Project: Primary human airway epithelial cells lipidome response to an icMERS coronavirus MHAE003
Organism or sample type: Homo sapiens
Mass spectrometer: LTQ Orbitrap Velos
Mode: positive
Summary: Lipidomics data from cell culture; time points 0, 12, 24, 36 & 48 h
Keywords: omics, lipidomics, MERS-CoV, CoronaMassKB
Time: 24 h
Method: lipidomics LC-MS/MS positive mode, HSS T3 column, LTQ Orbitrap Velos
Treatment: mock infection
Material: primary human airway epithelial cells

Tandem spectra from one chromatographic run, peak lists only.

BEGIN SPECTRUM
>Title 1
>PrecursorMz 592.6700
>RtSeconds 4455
#mass,rel. int.
338.3786,7
592.6758,999
END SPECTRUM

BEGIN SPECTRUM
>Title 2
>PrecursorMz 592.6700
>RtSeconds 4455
#mass,rel. int.
468.7133,999
END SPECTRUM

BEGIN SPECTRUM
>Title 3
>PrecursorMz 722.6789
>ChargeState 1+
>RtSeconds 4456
#mass,rel. int.
92.0548,42
133.0851,59
184.0713,63
338.3782,174
352.3936,135
463.0278,41
537.1390,48
562.3102,41
576.6459,168
589.7746,40
604.6703,73
632.7064,999
703.7908,90
705.8959,50
710.1284,39
END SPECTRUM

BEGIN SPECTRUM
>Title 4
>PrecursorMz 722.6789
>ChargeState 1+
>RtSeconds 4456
#mass,rel. int.
369.4567,999
370.1763,37
576.9167,53
632.9210,297
704.0162,41
705.0371,99
705.8185,139
END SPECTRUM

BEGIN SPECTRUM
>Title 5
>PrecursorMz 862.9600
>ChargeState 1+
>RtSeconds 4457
#mass,rel. int.
124.1111,11
171.1129,10
203.1386,13
282.3161,10
534.5984,10
535.5987,12
548.6179,17
549.6169,38
550.6197,10
577.6484,14
590.6647,8
591.6645,19
605.6786,23
606.6484,8
732.7939,8
746.8140,14
760.8278,12
774.8478,11
788.8550,8
843.9461,68
844.9444,34
862.9673,999
END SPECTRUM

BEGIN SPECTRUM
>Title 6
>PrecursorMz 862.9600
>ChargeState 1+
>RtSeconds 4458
#mass,rel. int.
534.8363,116
595.9432,125
606.9250,125
844.2931,999
845.2358,782
846.1835,784
END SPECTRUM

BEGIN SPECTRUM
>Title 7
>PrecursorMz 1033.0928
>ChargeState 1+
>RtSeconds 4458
#mass,rel. int.
100.0499,86
170.1665,103
184.0734,999
204.1004,153
207.8289,111
214.1470,101
225.9557,89
287.1456,94
287.1643,90
342.0809,83
365.2812,93
452.8006,111
467.4032,101
577.9113,88
670.2742,87
673.4069,105
810.0633,98
976.8635,307
END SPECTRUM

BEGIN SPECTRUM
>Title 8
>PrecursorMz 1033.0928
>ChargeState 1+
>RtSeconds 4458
#mass,rel. int.
220.2682,74
574.9374,59
597.7365,55
640.8046,58
654.8043,72
776.2164,158
777.1730,141
781.2329,62
907.2206,63
909.2899,62
935.3361,54
954.4402,55
962.3555,78
971.5229,62
975.3298,107
976.4167,93
977.2822,701
978.2898,56
980.4091,127
984.0732,100
987.4116,77
997.3641,138
998.4697,380
1000.0920,463
1005.4437,71
1014.7449,219
1015.3794,999
1016.3121,339
END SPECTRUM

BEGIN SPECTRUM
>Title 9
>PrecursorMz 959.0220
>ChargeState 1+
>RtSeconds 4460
#mass,rel. int.
538.7596,21
886.3389,39
904.1494,22
907.2642,115
924.3860,57
925.2594,999
941.3004,64
942.2999,152
943.2242,281
END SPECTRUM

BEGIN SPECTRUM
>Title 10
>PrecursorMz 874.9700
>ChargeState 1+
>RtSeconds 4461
#mass,rel. int.
562.8561,124
575.8500,134
577.9193,67
590.8931,135
618.9448,115
689.9973,70
840.2178,79
856.3452,211
857.2716,999
858.2278,806
END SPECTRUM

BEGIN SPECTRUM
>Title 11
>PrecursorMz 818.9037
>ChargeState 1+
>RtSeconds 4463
#mass,rel. int.
562.8516,106
590.8918,76
633.8696,157
773.0746,80
800.5031,76
801.1595,843
802.1180,999
END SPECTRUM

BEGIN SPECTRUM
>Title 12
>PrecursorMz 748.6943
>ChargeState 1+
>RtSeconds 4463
#mass,rel. int.
163.0239,69
181.1794,89
184.0735,999
185.0778,104
204.2010,86
356.3866,144
506.4802,99
606.9403,91
702.8008,99
730.8223,255
END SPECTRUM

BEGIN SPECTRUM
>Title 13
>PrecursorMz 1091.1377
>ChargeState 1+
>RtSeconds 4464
#mass,rel. int.
109.1008,34
113.0600,27
123.1172,31
131.0703,52
137.1325,22
629.5243,51
866.7554,35
921.8187,70
922.8221,421
977.8862,123
978.8846,999
1034.9486,166
1091.1392,214
END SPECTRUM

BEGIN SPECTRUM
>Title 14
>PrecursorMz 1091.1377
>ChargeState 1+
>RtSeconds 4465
#mass,rel. int.
979.2690,117
1034.2124,85
1035.2458,999
1036.0793,24
1072.5050,26
1073.4199,69
END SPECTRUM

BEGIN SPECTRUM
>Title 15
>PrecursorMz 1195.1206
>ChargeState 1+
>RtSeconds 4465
#mass,rel. int.
448.3469,25
634.7891,31
749.8057,26
826.9912,37
900.1399,27
939.4115,33
1021.5824,41
1023.3156,35
1054.5436,25
1063.2522,32
1091.6150,54
1107.5969,75
1119.0490,26
1121.5302,78
1132.5199,29
1135.6049,168
1136.4874,44
1137.5740,102
1139.3853,270
1149.4069,89
1150.5067,52
1159.6378,88
1160.7466,36
1165.6096,27
1177.5106,999
1178.4446,250
1179.0896,27
1180.1226,32
END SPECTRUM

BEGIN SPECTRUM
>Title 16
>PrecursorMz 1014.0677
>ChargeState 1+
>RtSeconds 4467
#mass,rel. int.
566.0637,23
844.3009,20
912.0593,24
916.2188,25
926.1234,31
928.2109,21
940.3167,47
941.2814,22
942.3235,24
951.9515,24
954.3938,79
955.2717,30
956.1781,34
957.2491,125
958.3013,449
960.2827,27
968.4114,43
972.3971,60
978.2714,104
979.2817,86
980.4034,32
982.3239,32
984.3241,65
986.5474,36
995.4589,86
996.3527,999
997.3556,183
END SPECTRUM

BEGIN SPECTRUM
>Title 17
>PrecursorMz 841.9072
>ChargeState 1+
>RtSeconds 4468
#mass,rel. int.
184.1602,111
407.6705,46
477.6945,59
491.7638,82
505.7784,70
519.7126,50
547.7493,64
559.8046,55
575.7748,82
589.9072,65
601.9963,66
603.8690,77
617.9468,85
631.8801,85
645.8616,117
659.9720,102
673.8558,63
687.9869,107
701.9506,59
715.9860,111
729.9708,57
743.9933,83
758.0717,95
772.0161,90
783.8990,50
786.0750,80
824.1390,999
825.0215,98
END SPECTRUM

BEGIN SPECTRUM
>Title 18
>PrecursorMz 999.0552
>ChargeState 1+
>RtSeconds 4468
#mass,rel. int.
132.0695,313
146.1348,311
155.9118,305
156.0515,279
165.9002,335
243.1744,999
270.1509,259
280.2938,301
318.8017,297
427.9330,373
431.8456,296
475.9596,336
476.4941,333
692.2012,326
905.5626,315
982.0556,518
END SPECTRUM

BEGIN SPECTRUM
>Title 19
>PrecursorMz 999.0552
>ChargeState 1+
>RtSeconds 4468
#mass,rel. int.
619.9341,27
832.1052,23
912.2402,25
926.2289,27
940.2755,44
942.2892,46
944.2794,76
954.4465,38
958.1747,43
964.4229,124
965.3707,37
968.4451,34
981.4418,58
982.3287,999
983.2706,121
984.1926,23
END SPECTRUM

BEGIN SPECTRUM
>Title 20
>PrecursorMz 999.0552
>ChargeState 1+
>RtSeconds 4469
#mass,rel. int.
95.0858,436
100.1192,337
106.9183,362
109.1015,717
121.1006,292
123.1166,708
145.0974,341
184.1832,264
201.9669,293
220.0480,276
284.2933,786
317.3652,303
449.6568,258
479.1908,397
528.7447,451
628.0379,315
641.5176,280
679.4351,320
741.9618,341
746.5052,481
942.9245,802
981.0484,999
END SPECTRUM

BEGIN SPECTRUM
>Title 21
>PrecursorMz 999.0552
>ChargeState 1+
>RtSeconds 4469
#mass,rel. int.
677.0411,26
715.3508,22
729.1248,22
731.1621,22
745.1068,22
746.9312,21
899.3348,28
901.2256,36
911.3116,27
925.1991,59
939.0577,74
940.2902,22
941.2648,46
943.2770,110
949.3849,25
953.2961,26
955.4673,26
957.3965,41
963.3380,120
964.4479,82
967.3647,64
969.2946,27
971.3893,25
981.3099,999
982.4482,103
END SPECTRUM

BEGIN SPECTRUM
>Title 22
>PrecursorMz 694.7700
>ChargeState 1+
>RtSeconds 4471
#mass,rel. int.
676.0982,999
677.1105,128
END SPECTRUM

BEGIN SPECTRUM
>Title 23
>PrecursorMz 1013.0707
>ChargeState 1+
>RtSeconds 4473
#mass,rel. int.
631.8562,24
673.4253,25
717.0260,26
745.0851,29
747.1890,29
756.0466,24
757.1885,24
855.3756,45
913.2474,26
939.4066,37
943.3311,28
953.3430,62
955.4039,26
956.3527,30
957.2561,329
958.2910,24
960.3981,23
967.4440,101
968.4214,32
971.2350,34
977.3694,70
978.4005,103
980.4401,23
981.4070,67
985.5498,29
994.4841,46
995.3420,999
996.3073,231
END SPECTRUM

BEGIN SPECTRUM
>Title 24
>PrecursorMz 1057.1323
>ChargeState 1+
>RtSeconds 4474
#mass,rel. int.
659.9915,29
673.9180,44
687.8394,42
702.0168,44
744.9785,28
758.0430,94
803.8890,28
805.8975,27
899.1722,28
981.4492,38
983.3889,56
996.6350,31
997.5156,90
999.3130,71
1000.3029,82
1001.3257,329
1004.4310,30
1010.3628,60
1011.4957,68
1012.3269,32
1015.3363,38
1021.4592,74
1022.4734,54
1023.6650,39
1025.4664,28
1038.5297,118
1039.3997,999
1040.3169,355
END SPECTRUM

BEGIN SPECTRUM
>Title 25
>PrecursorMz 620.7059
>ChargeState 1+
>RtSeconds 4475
#mass,rel. int.
619.6955,118
620.3563,6
620.4031,6
620.4500,7
620.4971,7
620.5428,6
620.7070,999
620.8705,7
620.9176,8
620.9634,7
621.0115,7
621.0574,6
621.1044,5
END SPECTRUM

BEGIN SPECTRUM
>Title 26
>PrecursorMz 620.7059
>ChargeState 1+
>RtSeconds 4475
#mass,rel. int.
620.0577,127
620.9532,999
END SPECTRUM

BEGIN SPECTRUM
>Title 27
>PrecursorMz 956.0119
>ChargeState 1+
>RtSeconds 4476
#mass,rel. int.
673.7621,107
674.7959,56
880.2261,32
882.2487,21
896.2451,59
897.2864,54
898.2684,144
899.1664,28
900.2075,47
906.2009,56
913.3191,31
914.3131,64
919.3552,30
920.2826,145
923.2870,22
924.2119,49
937.2797,244
938.2777,999
939.3202,95
END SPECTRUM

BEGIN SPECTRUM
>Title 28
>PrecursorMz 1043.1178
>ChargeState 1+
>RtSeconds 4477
#mass,rel. int.
547.6068,32
629.8414,47
687.7967,62
691.9304,33
715.9277,30
717.9355,41
741.9540,39
743.8451,97
746.0936,38
769.5620,35
771.9113,81
983.2062,72
984.2472,56
985.2009,46
986.0945,38
987.1998,135
995.2732,32
996.3524,159
997.4270,34
998.3921,38
999.3953,31
1007.2501,76
1008.3953,60
1011.4205,64
1015.4976,33
1024.5145,117
1025.3680,999
1026.2549,294
END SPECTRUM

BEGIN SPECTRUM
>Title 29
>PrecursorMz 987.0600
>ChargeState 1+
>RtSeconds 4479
#mass,rel. int.
297.3634,33
590.9224,34
618.7240,33
619.7756,33
631.9138,37
687.9828,34
715.4102,35
873.1866,143
874.2968,119
899.2169,38
927.2578,86
928.3749,47
929.3529,55
930.1837,108
931.1824,394
934.3257,50
941.3866,49
943.1642,43
945.2117,36
950.1989,92
951.4673,187
952.3640,245
955.3975,54
956.4701,31
957.3826,45
968.3081,536
969.3167,999
970.3187,769
END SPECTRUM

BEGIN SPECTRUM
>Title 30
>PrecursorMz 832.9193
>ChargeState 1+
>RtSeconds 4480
#mass,rel. int.
155.1591,5
183.1675,5
184.0728,17
250.8040,5
268.2985,16
272.2950,80
282.3161,23
296.3311,52
300.3262,226
310.3461,15
324.3633,27
328.3573,90
338.3806,15
352.3922,23
356.3893,100
428.8803,5
474.3835,5
520.5840,6
666.7400,11
703.1812,6
814.9117,46
832.9225,999
END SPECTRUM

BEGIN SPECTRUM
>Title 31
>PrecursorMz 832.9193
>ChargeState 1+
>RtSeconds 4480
#mass,rel. int.
272.3406,130
815.1891,999
816.1171,546
END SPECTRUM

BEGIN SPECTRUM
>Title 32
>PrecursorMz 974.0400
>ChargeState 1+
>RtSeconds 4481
#mass,rel. int.
93.8570,567
97.0895,463
106.9180,490
109.1023,701
137.1325,750
175.1161,494
217.1219,999
219.8059,522
259.2024,539
308.0258,507
596.0029,568
622.7211,575
809.8395,551
868.7592,437
926.0991,462
END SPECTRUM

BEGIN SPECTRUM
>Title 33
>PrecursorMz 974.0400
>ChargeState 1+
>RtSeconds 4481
#mass,rel. int.
860.2643,21
914.0925,23
915.0051,23
921.3407,28
938.1044,24
939.2981,208
955.4017,69
956.3458,218
957.2601,999
958.0952,32
END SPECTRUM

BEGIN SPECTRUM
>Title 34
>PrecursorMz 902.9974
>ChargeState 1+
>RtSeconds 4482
#mass,rel. int.
547.7913,84
575.8680,71
576.9293,52
578.9020,38
580.8271,38
589.8864,47
590.9001,91
594.9244,144
603.7289,384
632.0111,46
647.9562,44
650.9404,74
665.3055,44
666.0790,152
666.9564,401
842.9352,70
844.0691,44
845.1238,120
859.3448,39
867.2638,57
868.2642,58
884.2339,342
885.3042,941
886.1919,999
END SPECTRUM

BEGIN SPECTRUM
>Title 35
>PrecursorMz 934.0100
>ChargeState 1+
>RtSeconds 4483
#mass,rel. int.
201.2018,127
878.3331,25
881.2936,26
898.7747,23
899.3849,51
915.4777,64
916.3031,202
917.2693,999
END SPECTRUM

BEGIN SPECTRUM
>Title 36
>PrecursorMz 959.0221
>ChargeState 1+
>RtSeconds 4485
#mass,rel. int.
885.2438,41
906.2642,136
923.5590,83
924.2493,999
924.9858,28
940.3253,120
941.2786,237
942.2614,947
END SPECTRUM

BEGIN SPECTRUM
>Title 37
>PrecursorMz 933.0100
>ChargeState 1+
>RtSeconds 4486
#mass,rel. int.
259.2313,29
576.8192,29
632.8954,24
880.2643,25
898.3004,47
914.3158,47
915.3439,128
916.2373,999
917.2054,24
END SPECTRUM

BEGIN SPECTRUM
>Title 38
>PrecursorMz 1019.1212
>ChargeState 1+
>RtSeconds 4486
#mass,rel. int.
143.1046,395
154.8617,444
155.0081,399
170.8790,418
173.0567,423
220.8202,364
275.9443,378
544.1832,423
672.1509,434
889.5174,369
962.8637,999
1001.0154,792
END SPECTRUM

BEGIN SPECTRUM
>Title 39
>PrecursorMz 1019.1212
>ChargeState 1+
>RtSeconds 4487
#mass,rel. int.
961.1791,21
962.4094,28
963.3947,82
964.1624,79
970.3293,33
983.3000,92
984.3724,65
1000.4500,43
1001.3560,999
1002.3430,40
END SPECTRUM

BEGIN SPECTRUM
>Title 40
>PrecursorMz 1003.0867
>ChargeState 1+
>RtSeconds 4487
#mass,rel. int.
106.9163,368
136.0148,343
184.0735,670
189.0874,363
203.1441,999
254.1240,388
288.1050,385
416.9455,325
454.5234,352
548.1572,393
941.9487,440
985.0947,717
END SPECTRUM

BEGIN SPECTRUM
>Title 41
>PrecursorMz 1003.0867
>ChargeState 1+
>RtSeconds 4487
#mass,rel. int.
287.3359,55
300.6945,47
550.6915,70
646.9221,46
649.0212,46
662.9896,48
678.1555,44
678.9457,46
703.9529,43
891.0957,100
919.3826,51
929.3389,70
942.8948,77
943.6022,48
945.3098,43
947.3392,139
950.3217,111
959.6025,58
961.1729,48
967.3993,143
968.2998,656
969.1072,48
971.2825,55
973.5280,49
984.7819,100
985.3903,999
986.4141,513
987.3936,45
END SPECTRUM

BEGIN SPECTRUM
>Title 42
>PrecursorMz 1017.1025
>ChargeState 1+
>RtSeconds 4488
#mass,rel. int.
116.1388,320
217.1222,999
253.7550,341
326.0352,257
327.8873,275
464.5083,282
473.1159,315
509.9030,332
588.4586,299
606.6484,403
841.2805,301
863.2319,316
877.9858,311
END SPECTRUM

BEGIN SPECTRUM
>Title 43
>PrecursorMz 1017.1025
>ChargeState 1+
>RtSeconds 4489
#mass,rel. int.
482.7075,28
606.8214,103
663.0855,33
682.0227,27
692.0016,29
695.7078,39
718.2432,66
733.0863,27
748.2507,29
773.5939,32
913.5979,41
941.7778,47
954.5687,54
955.2661,38
957.0273,62
957.8495,42
961.4181,89
962.2495,132
964.3953,58
971.4252,53
972.5038,60
981.5800,78
982.4420,379
985.4611,39
989.7797,27
998.7778,152
999.4698,999
1000.4688,450
END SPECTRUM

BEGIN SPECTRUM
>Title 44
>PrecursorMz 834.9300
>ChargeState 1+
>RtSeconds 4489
#mass,rel. int.
254.2843,6
268.3004,12
269.3027,9
272.2951,60
273.2984,43
274.3009,6
282.3158,15
283.3187,14
296.3313,32
297.3347,31
300.3262,150
301.3297,122
302.3325,20
310.3468,5
324.3628,12
325.3666,11
328.3576,50
329.3610,46
330.3641,8
339.3818,7
352.3938,10
353.3974,14
356.3890,45
357.3923,54
358.3950,13
815.9123,25
816.9177,39
834.9298,999
END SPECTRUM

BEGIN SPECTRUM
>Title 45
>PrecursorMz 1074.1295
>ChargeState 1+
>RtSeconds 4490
#mass,rel. int.
104.9422,76
116.1099,71
123.1169,89
130.9405,73
173.0952,138
215.1068,66
255.8355,75
268.9747,89
273.9135,79
329.2011,77
364.2998,84
373.2591,82
389.1976,89
442.0009,83
457.3414,80
713.8682,89
847.8404,91
956.2601,73
1018.9214,228
1057.0336,92
1074.1426,999
END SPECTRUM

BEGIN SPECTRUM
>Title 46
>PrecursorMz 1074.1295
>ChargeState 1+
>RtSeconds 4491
#mass,rel. int.
719.0034,98
737.8711,163
762.9886,49
767.0891,60
794.2496,54
818.2965,215
819.0944,97
822.1547,49
949.3462,52
998.0913,443
999.2229,90
1001.2567,77
1002.4138,57
1004.3953,78
1012.3413,117
1015.0907,68
1016.5847,66
1017.4402,95
1018.3710,82
1019.3276,558
1022.4166,138
1028.0884,918
1029.0469,66
1040.5325,280
1043.3984,49
1056.6569,282
1057.3812,999
1058.4008,531
END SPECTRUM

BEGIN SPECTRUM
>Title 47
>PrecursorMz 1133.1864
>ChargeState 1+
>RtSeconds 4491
#mass,rel. int.
629.7715,28
1020.4075,20
1021.3053,102
1077.2324,999
1078.3601,29
1115.5167,152
END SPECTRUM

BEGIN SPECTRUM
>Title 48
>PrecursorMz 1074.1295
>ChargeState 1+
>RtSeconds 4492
#mass,rel. int.
513.5553,48
578.8235,47
579.8298,87
690.9683,48
715.8641,54
716.9384,101
717.9636,108
718.9131,164
773.8857,64
817.1637,329
818.1581,332
906.0121,65
962.2194,80
999.1765,48
1010.5380,57
1011.3578,361
1013.6641,65
1014.3154,70
1016.4622,64
1018.3295,575
1019.2053,68
1021.3779,59
1037.8033,76
1038.5338,151
1039.3971,319
1055.4722,143
1056.4434,999
1057.3915,233
END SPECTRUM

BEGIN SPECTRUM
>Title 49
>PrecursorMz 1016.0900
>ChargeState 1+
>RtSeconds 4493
#mass,rel. int.
217.2566,50
510.9934,48
637.8436,33
661.2478,36
675.7546,29
703.1693,30
717.1729,36
720.0718,33
770.1654,71
886.2330,32
932.4071,35
940.0438,49
941.4819,56
942.6388,32
955.5070,43
956.3142,106
958.3024,85
960.3550,99
970.4877,40
980.4010,160
981.4159,284
982.4500,47
985.6296,37
986.3324,29
997.5150,126
998.4314,999
999.4410,292
1000.2543,45
END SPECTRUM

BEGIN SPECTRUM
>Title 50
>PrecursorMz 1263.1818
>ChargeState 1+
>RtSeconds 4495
#mass,rel. int.
449.4131,53
517.7264,74
551.7614,90
601.7444,54
848.1149,54
883.1207,51
1022.4100,69
1064.4948,49
1109.9503,51
1122.5134,49
1151.5255,61
1189.7235,85
1190.7347,58
1203.6227,161
1204.4420,86
1205.7833,176
1206.8113,176
1207.6312,149
1217.7018,72
1218.5500,50
1227.6731,83
1230.6725,54
1231.8018,55
1233.2296,97
1244.6252,229
1245.6459,999
1246.6085,971
1247.5162,67
END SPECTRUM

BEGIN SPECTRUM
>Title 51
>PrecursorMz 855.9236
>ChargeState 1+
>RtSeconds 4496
#mass,rel. int.
435.7354,69
477.7113,90
491.7856,67
517.8323,69
519.7626,97
547.8190,82
558.8179,61
559.8549,63
561.8040,68
575.8833,80
587.8009,99
617.7861,69
631.9066,80
645.9535,77
659.9965,63
673.9763,81
702.0076,72
730.1426,66
743.9490,76
758.0238,64
772.1062,69
786.0933,110
798.1038,80
800.0682,76
820.1128,85
837.1967,64
838.1277,999
838.9030,158
END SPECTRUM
